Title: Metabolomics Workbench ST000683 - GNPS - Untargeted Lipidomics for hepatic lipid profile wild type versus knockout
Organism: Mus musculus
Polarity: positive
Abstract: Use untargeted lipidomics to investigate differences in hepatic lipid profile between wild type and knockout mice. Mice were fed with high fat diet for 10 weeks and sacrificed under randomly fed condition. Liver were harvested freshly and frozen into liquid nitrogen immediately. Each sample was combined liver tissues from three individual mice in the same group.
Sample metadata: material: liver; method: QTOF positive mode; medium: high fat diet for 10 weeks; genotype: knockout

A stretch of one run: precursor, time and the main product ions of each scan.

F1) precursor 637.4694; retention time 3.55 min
637.4667/100% 628.9564/11% 629.4565/10% 133.0849/5% 177.1145/4% 581.2465/3%
89.0615/2% 353.2120/2% 341.3468/2% 175.1201/1%

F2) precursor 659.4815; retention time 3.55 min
659.4786/100% 650.9806/7% 301.1382/5% 599.3004/4% 221.1399/3% 301.1517/3%
651.4705/3% 177.1124/2% 642.4822/2% 524.8296/2%

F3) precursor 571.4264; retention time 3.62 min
571.4289/100% 562.9144/25% 133.0858/5% 413.2657/5% 177.1116/4% 563.4264/4%
221.1366/4% 89.0602/3% 428.2623/3% 436.7776/2%

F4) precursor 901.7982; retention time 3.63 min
901.8009/100% 602.5253/20% 604.5342/8% 603.5323/5% 628.5398/5% 601.5157/4%
884.7635/4% 884.7970/3% 601.5389/3% 604.5524/3%

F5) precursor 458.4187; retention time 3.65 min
458.4173/100% 88.1133/61% 324.2302/51% 441.3246/38% 323.2268/25% 398.2895/19%
398.3089/15% 397.2936/14% 375.3113/13% 315.1802/11%

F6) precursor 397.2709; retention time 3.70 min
285.1703/100% 338.3131/75% 296.1740/43% 323.2218/42% 119.0869/37% 361.0213/37%
337.2317/33% 337.3159/30% 155.0283/29% 337.3020/25%

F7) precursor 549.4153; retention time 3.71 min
549.4164/100% 540.9018/31% 489.2561/17% 541.4033/9% 133.0869/8% 177.1108/4%
317.1121/4% 221.1358/4% 273.1180/3% 89.0606/3%

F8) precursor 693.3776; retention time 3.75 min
693.3822/100% 414.2682/14% 415.2744/11% 578.5219/7% 413.2652/6% 302.1432/5%
59.0624/3% 633.1614/3% 303.1481/2% 301.1380/2%

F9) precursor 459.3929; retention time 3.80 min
459.3919/100% 301.1408/81% 59.0622/21% 442.3270/19% 401.3386/15% 376.3079/15%
88.1130/15% 293.2214/9% 441.3664/9% 181.0857/9%

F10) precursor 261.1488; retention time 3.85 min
98.9762/100% 99.9805/43% 160.0343/38% 140.0016/36% 201.0564/35% 159.0348/32%
141.0468/25% 158.9951/22% 226.1080/17% 244.1934/15%

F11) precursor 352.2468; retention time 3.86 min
74.0978/100% 352.2508/66% 251.1444/9% 335.2240/8% 59.0647/7% 335.2860/7%
279.0876/6% 269.1501/6% 210.1767/6% 223.1057/6%

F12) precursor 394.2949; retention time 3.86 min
394.2984/100% 151.0300/26% 149.0239/20% 59.0620/19% 150.0285/17% 152.0317/9%
282.1646/7% 377.3218/6% 311.2043/5% 170.0433/5%

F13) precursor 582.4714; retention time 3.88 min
582.4694/100% 88.1127/17% 547.3920/6% 565.3726/4% 565.2532/2% 59.0671/2%
203.1060/1% 304.1481/1%

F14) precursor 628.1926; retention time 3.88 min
371.1028/100% 355.0707/73% 628.1964/68% 445.1218/27% 223.0632/22% 281.0505/18%
429.0848/16% 341.0164/11% 267.0001/11% 297.0833/10%

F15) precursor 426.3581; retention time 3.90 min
409.3333/100% 153.0907/98% 426.3630/86% 135.0798/16% 125.0975/9% 93.0701/7%
83.0498/7% 239.2356/5% 111.0781/5% 109.0656/4%

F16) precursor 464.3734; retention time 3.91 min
464.3733/100% 74.0981/47% 165.0922/7% 429.3865/5% 423.3220/5% 343.0040/4%
447.2801/3% 447.1129/3% 426.8946/3% 391.2844/3%

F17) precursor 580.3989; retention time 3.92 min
563.3719/100% 580.4001/76% 302.1445/60% 301.1409/60% 119.0843/35% 443.2751/4%
520.3961/3% 425.2806/3% 527.2200/2%

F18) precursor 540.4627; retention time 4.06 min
523.4022/100% 253.1069/56% 191.1059/45% 102.1271/27% 165.0905/21% 235.0959/18%
505.4012/14% 479.3005/10% 211.0968/9% 271.1171/9%

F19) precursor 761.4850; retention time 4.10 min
761.4840/100% 219.1739/68% 744.4575/10% 179.1076/3% 184.0728/2% 688.3835/2%

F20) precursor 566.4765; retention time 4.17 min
566.4763/100% 369.3518/47% 88.1129/24% 479.3698/5% 548.3864/2% 531.4167/2%
161.1324/2% 147.1148/1% 257.2306/1% 259.2365/1%

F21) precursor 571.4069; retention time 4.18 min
441.3520/100% 553.4030/48% 364.3159/10% 413.2699/9% 322.3118/6% 149.0757/5%
364.3326/4% 347.2917/3% 562.9065/3% 293.2834/2%

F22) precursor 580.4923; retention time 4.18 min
302.1446/100% 301.1393/88% 184.0718/39% 562.4283/20% 102.1276/17% 563.3651/10%
563.4531/9% 545.4668/7% 429.2968/7% 562.4062/6%

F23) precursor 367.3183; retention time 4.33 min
367.3188/100% 88.1129/36% 89.1161/11% 322.3128/3%

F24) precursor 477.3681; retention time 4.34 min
477.3712/100% 59.0633/24% 391.2834/8% 149.0206/5% 460.2995/5% 229.0065/5%
436.3055/4% 435.1622/4% 460.2714/4% 345.1326/3%

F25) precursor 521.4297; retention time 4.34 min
521.4298/100% 59.0629/11% 463.3914/4% 461.0166/3% 519.7689/3% 130.1008/2%
461.2759/2% 130.1589/2% 131.1638/1% 419.3478/1%

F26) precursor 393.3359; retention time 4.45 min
149.0229/100% 150.0261/89% 151.0277/53% 137.0961/28% 168.0361/15% 281.1662/10%
280.1584/10% 167.0320/10% 169.0368/9% 93.0696/6%

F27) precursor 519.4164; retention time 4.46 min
519.4138/100% 129.1025/19% 475.3756/16% 501.3727/15% 59.0625/11% 382.3156/10%
413.2849/9% 87.0584/7% 361.3350/6% 442.3316/5%

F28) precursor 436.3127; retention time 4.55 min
419.1644/100% 419.3176/44% 376.2953/27% 149.0213/22% 376.2776/14% 153.0566/11%
310.2003/8% 366.2787/8% 380.2869/7% 184.0724/7%

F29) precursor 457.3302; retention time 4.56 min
457.3287/100% 397.2930/33% 173.0468/6% 323.2206/6% 334.3067/4% 59.0629/3%
416.2580/2% 285.1737/2% 359.9491/2% 390.3569/2%

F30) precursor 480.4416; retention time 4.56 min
88.1132/100% 480.4398/65% 420.3295/29% 463.3827/29% 89.1166/20% 420.1750/15%
167.9939/13% 463.3646/11% 360.3056/10% 445.3726/10%

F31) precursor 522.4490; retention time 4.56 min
522.4447/100% 487.3778/61% 132.1380/61% 88.1134/15% 221.1133/7% 184.0808/7%
184.0686/5% 373.3151/5% 283.0480/4% 504.4421/3%

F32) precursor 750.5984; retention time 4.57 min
413.2647/100% 184.0686/2% 360.3206/2%

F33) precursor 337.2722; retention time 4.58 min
59.0627/100% 337.2717/45% 254.1573/3% 279.1018/3%

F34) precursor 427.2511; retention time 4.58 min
427.2498/100% 178.9993/19% 164.9863/18% 247.0618/13% 88.1133/7% 409.3865/5%
410.4109/5% 129.0542/4% 410.3674/4% 410.4223/4%

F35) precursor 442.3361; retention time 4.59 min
169.0669/100% 111.0260/82% 127.0596/34% 425.2533/24% 187.0968/20% 425.3160/16%
425.3620/15% 315.1643/14% 425.3965/13% 425.3350/10%

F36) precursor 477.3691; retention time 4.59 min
417.1584/100% 335.1760/54% 361.0959/39% 279.1141/28% 271.2043/20% 305.0339/15%
223.0517/14% 215.1420/10% 477.3677/7% 243.1729/4%

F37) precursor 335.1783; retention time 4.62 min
335.1758/100% 271.2089/21% 252.2079/20% 234.1562/18% 279.1099/17% 227.0844/16%
243.1715/13% 215.1393/13% 149.0197/11% 192.1008/7%

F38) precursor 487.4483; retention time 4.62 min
469.3739/100% 487.4456/62% 59.0620/39% 97.0726/30% 470.3649/22% 88.1113/18%
386.0271/12% 470.3144/9% 404.2852/4%

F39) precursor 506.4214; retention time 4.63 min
506.4144/100% 377.0905/57% 489.2148/55% 88.1123/53% 433.1450/19% 377.1979/9%
446.3676/9% 489.3131/8% 446.3293/6% 433.1645/6%

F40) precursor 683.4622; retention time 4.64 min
683.4603/100% 623.3162/64% 643.2961/14% 511.1877/11% 622.3105/10% 567.2539/9%
510.1890/7% 566.2559/5% 59.0619/3% 509.1934/3%

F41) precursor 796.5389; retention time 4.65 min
796.5394/100% 175.1180/37% 176.1207/9% 184.0708/6% 778.5055/3% 655.4869/2%
637.4814/2% 362.2757/1% 337.2701/1% 737.4725/1%

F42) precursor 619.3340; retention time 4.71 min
335.1752/100% 565.2656/97% 491.3143/91%

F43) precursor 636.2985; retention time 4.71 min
621.3096/100% 341.0861/31% 601.4778/31% 601.5110/21% 509.1975/19% 619.2839/11%
619.4736/11% 184.0808/9% 69.0712/7% 619.4122/5%

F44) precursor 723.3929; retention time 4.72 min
622.3146/100% 102.1284/48% 621.3112/24% 103.1314/9% 510.1894/6% 566.2501/5%
103.0876/5% 509.1882/3%

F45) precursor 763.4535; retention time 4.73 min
143.1548/100% 763.4590/81% 703.3051/11% 622.4913/4% 143.1197/2%

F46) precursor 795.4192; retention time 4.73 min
175.1197/100% 795.4265/54% 337.2756/16% 361.2762/12% 339.2872/3%

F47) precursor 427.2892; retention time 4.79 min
171.0583/100% 427.2893/52% 165.0915/29% 135.0801/21% 410.3296/17% 189.0683/8%
185.1092/7% 135.0912/5% 117.0741/5% 409.3646/5%

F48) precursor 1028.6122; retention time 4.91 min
621.3091/100% 638.3386/37% 1028.6187/27% 391.2845/10% 565.2459/8% 509.1855/4%

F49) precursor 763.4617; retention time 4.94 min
143.1541/100% 574.4917/68% 485.3619/15% 746.5015/9% 622.4903/9% 573.4891/8%
301.1410/7% 616.1694/6% 616.1935/5% 703.2804/4%

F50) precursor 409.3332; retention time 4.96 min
392.2893/100% 149.0232/93% 409.3317/73% 150.0269/44% 167.0333/12% 280.1624/12%
165.0921/10% 177.0912/8% 71.0868/7% 279.1594/7%

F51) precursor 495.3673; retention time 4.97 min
495.3667/100% 419.3556/84% 413.2649/67% 381.3318/7% 125.0607/7% 153.0533/6%
477.2330/4% 421.3660/4% 395.2967/3% 301.1429/3%

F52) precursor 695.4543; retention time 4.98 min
580.5354/100% 635.1921/12% 74.0974/6% 253.2464/5% 660.5203/4% 579.5618/4%
59.0645/4% 71.0624/3%

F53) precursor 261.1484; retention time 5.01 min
98.9758/100% 140.0033/52% 99.9808/34% 160.0355/33% 158.9927/33% 159.0317/29%
226.1930/20% 219.1042/14% 160.0009/12% 82.9964/12%

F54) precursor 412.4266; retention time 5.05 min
412.4240/100% 395.3846/62% 59.0632/33% 377.2962/28% 301.1370/17% 395.4087/13%
88.1150/12% 227.1119/10% 395.3195/10% 102.0939/6%

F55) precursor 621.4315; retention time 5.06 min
621.4250/100% 509.1860/21% 565.2391/9% 565.2660/6% 453.1266/6% 223.0519/4%
335.1705/3% 397.0562/3% 271.2050/3% 561.3500/2%

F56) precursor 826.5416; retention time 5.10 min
808.5835/100% 184.0726/37% 391.2828/7% 549.4813/5% 419.3105/4% 185.0752/3%
641.5130/3% 809.5666/2% 767.5042/2%

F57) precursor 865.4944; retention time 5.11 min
865.4943/100% 389.3052/11% 390.3066/11% 848.5544/9% 361.2733/8% 362.2779/7%
807.5692/4% 830.5432/2% 778.5297/1% 807.6042/1%

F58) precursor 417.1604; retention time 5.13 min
417.1598/100% 361.0953/13% 357.2437/10% 335.1734/7% 228.9933/7% 147.1159/5%
400.3182/4% 223.0508/4% 271.1916/4% 279.1035/3%

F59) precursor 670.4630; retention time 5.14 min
653.4505/100% 519.3748/45% 385.3015/20% 635.5019/16% 519.3436/14% 239.2346/13%
653.4036/13% 119.0847/13% 635.5250/12% 501.3463/11%

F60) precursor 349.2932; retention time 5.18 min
207.1497/100% 349.2981/54% 175.1180/22% 165.1004/19% 266.2200/15% 314.9268/10%
71.0626/10% 123.0554/9% 331.9518/9% 296.9138/8%
